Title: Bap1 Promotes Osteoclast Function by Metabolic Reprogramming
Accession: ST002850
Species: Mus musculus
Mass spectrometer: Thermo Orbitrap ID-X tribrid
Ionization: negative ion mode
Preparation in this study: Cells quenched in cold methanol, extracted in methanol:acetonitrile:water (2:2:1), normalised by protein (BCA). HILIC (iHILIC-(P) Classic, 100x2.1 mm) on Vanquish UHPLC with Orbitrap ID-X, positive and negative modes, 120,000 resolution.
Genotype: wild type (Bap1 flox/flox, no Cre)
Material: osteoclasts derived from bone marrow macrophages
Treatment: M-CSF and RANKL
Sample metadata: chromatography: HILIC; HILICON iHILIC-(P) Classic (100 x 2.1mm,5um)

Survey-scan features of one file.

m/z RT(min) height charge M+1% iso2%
382.173 4.23 3.6e3 - - -
248.973 4.23 3.3e3 - - -
374.168 4.23 2.3e3 - - -
197.808 4.23 2.1e3 - - -
83.026 4.23 1.9e3 - - -
287.052 4.26 4.0e4 - - -
371.103 4.26 3.2e4 1 14 -
75.009 4.26 2.7e4 - - -
98.025 4.26 2.1e4 - - -
88.004 4.26 1.9e4 - - -
74.025 4.26 1.9e4 - - -
216.099 4.26 1.0e4 - - -
262.105 4.26 8.9e3 - - -
215.092 4.26 6.4e3 - - -
143.046 4.26 6.3e3 - - -
203.092 4.26 5.2e3 - - -
144.030 4.26 4.7e3 - - -
215.083 4.26 3.9e3 - - -
213.077 4.26 3.7e3 - - -
133.052 4.26 3.4e3 - - -
169.087 4.26 3.2e3 - - -
156.030 4.26 2.4e3 - - -
224.983 4.26 2.1e3 - - -
112.052 4.29 2.5e4 - - -
117.019 4.29 1.5e4 - - -
253.218 4.29 6.2e3 - - -
110.036 4.29 6.2e3 - - -
141.030 4.29 4.8e3 - - -
155.071 4.29 4.4e3 - - -
157.087 4.29 3.8e3 - - -
201.088 4.29 3.4e3 - - -
307.041 4.29 3.1e3 - - -
153.030 4.29 2.9e3 - - -
156.001 4.29 2.8e3 - - -
111.009 4.29 2.6e3 - - -
171.041 4.29 2.2e3 - - -
120.045 4.29 2.0e3 - - -
283.068 4.32 1.5e4 - - -
342.567 4.32 1.1e4 - - -
93.001 4.32 9.8e3 - - -
399.236 4.32 9.5e3 - - -
180.034 4.32 6.5e3 - - -
387.188 4.32 6.2e3 - - -
285.084 4.32 4.9e3 - - -
144.045 4.32 4.5e3 - - -
385.256 4.32 4.1e3 - - -
456.258 4.32 3.6e3 - - -
140.072 4.32 1.8e3 - - -
731.881 4.32 1.8e3 - - -
93.009 4.35 3.7e4 - - -
428.288 4.35 2.9e4 1 21 -
91.030 4.35 2.8e4 - - -
98.025 4.35 2.6e4 1 5 -
373.172 4.35 2.3e4 - - -
345.087 4.35 2.2e4 - - -
101.024 4.35 2.1e4 - - -
116.928 4.35 1.9e4 - - -
357.250 4.35 1.4e4 1 20 -
185.012 4.35 1.3e4 - - -
102.056 4.35 7.9e3 - - -
332.146 4.35 6.7e3 - - -
601.358 4.35 6.7e3 - - -
109.041 4.35 6.6e3 - - -
228.099 4.35 5.9e3 - - -
141.021 4.35 4.8e3 - - -
300.040 4.35 4.5e3 - - -
302.099 4.35 4.1e3 - - -
94.030 4.35 4.0e3 - - -
333.141 4.35 3.8e3 - - -
143.108 4.35 3.8e3 - - -
270.102 4.35 3.2e3 - - -
245.093 4.35 3.1e3 - - -
152.046 4.35 2.3e3 - - -
166.051 4.35 2.2e3 - - -
127.076 4.35 2.1e3 - - -
129.092 4.35 2.0e3 - - -
99.020 4.38 1.7e4 - - -
371.230 4.38 1.2e4 - - -
259.005 4.38 6.0e3 - - -
81.046 4.38 4.1e3 - - -
184.061 4.38 4.0e3 - - -
201.077 4.38 3.4e3 - - -
127.040 4.38 2.9e3 - - -
156.946 4.38 2.4e3 - - -
442.303 4.38 1.5e3 - - -
241.094 4.41 6.2e3 - - -
113.061 4.41 3.4e3 - - -
101.061 4.41 2.7e3 - - -
133.052 4.41 2.5e3 - - -
126.020 4.41 2.0e3 - - -
151.061 4.44 2.4e4 - - -
539.358 4.44 1.4e4 - - -
132.929 4.44 1.1e4 - - -
147.030 4.44 1.0e4 - - -
376.118 4.44 1.0e4 - - -
172.958 4.44 9.5e3 - - -
117.030 4.44 8.7e3 - - -
187.038 4.44 5.2e3 - - -
225.065 4.44 4.6e3 - - -
215.056 4.44 4.2e3 - - -
405.214 4.44 4.1e3 - - -
142.066 4.44 4.1e3 - - -
185.047 4.44 3.3e3 - - -
171.139 4.44 3.2e3 - - -
238.109 4.44 2.8e3 - - -
496.325 4.44 2.7e3 - - -
303.233 4.44 2.6e3 - - -
118.030 4.44 2.4e3 - - -
117.056 4.44 2.3e3 - - -
186.113 4.44 2.2e3 - - -
165.067 4.44 2.0e3 - - -
299.202 4.44 1.9e3 - - -
92.034 4.44 1.9e3 - - -
94.990 4.44 1.7e3 - - -
177.067 4.44 1.7e3 - - -
152.002 4.47 3.8e4 - - -
74.025 4.47 3.4e4 - - -
98.025 4.47 2.7e4 1 5 -
114.936 4.47 2.7e4 - - -
179.056 4.47 1.3e4 - - -
557.340 4.47 1.1e4 1 26 -
456.294 4.47 1.0e4 1 24 -
161.513 4.47 8.4e3 - - -
306.048 4.47 8.0e3 - - -
571.131 4.47 7.5e3 - - -
202.083 4.47 5.0e3 - - -
303.131 4.47 4.9e3 - - -
269.212 4.47 4.6e3 - - -
187.018 4.47 3.8e3 - - -
455.097 4.47 3.2e3 - - -
257.240 4.47 3.0e3 - - -
156.946 4.47 3.0e3 - - -
324.033 4.47 2.8e3 - - -
577.283 4.47 2.8e3 - - -
336.898 4.47 2.7e3 - - -
374.102 4.47 2.6e3 - - -
185.118 4.47 2.6e3 - - -
133.041 4.47 2.5e3 - - -
189.077 4.47 2.5e3 - - -
117.046 4.47 2.2e3 - - -
111.045 4.47 2.1e3 - - -
280.236 4.47 2.1e3 - - -
136.077 4.47 2.1e3 - - -
146.926 4.47 1.9e3 - - -
107.036 4.47 1.9e3 - - -
386.114 4.50 3.5e4 1 10 -
304.034 4.50 3.0e4 - - -
130.931 4.50 2.5e4 - - -
369.087 4.50 2.5e4 - - -
116.929 4.50 2.1e4 - - -
194.906 4.50 1.5e4 - - -
154.947 4.50 1.2e4 - - -
539.355 4.50 9.7e3 - - -
185.048 4.50 7.0e3 - - -
316.151 4.50 6.3e3 - - -
325.097 4.50 5.1e3 - - -
383.230 4.50 4.7e3 - - -
458.299 4.50 4.0e3 - - -
141.021 4.50 4.0e3 - - -
239.140 4.50 3.6e3 - - -
215.046 4.50 3.6e3 - - -
142.041 4.50 3.4e3 - - -
237.092 4.50 3.2e3 - - -
157.052 4.50 3.0e3 - - -
472.277 4.50 2.6e3 - - -
156.998 4.50 2.4e3 - - -
137.940 4.50 2.3e3 - - -
135.050 4.50 2.2e3 - - -
172.098 4.50 1.9e3 - - -
277.129 4.50 1.8e3 - - -
177.040 4.50 1.7e3 - - -
199.134 4.50 1.5e3 - - -
126.905 4.53 1.6e4 - - -
191.067 4.53 1.6e4 - - -
93.001 4.53 1.1e4 - - -
162.045 4.53 8.7e3 - - -
184.109 4.53 6.7e3 - - -
252.099 4.53 5.8e3 - - -
357.225 4.53 4.0e3 - - -
184.040 4.53 4.0e3 - - -
149.025 4.53 3.4e3 - - -
146.082 4.53 2.9e3 - - -
76.970 4.56 4.0e4 - - -
340.045 4.56 3.1e4 1 8 -
95.980 4.56 3.0e4 - - -
96.977 4.56 2.1e4 - - -
88.040 4.56 2.0e4 - - -
157.098 4.56 1.7e4 - - -
131.046 4.56 1.7e4 - - -
232.094 4.56 8.9e3 - - -
198.008 4.56 8.2e3 - - -
466.134 4.56 6.3e3 - - -
169.519 4.56 6.3e3 - - -
245.051 4.56 5.8e3 - - -
99.926 4.56 4.5e3 - - -
196.074 4.56 4.5e3 - - -
174.957 4.56 4.0e3 - - -
420.144 4.56 3.3e3 - - -
146.025 4.56 3.1e3 - - -
253.087 4.56 2.8e3 - - -
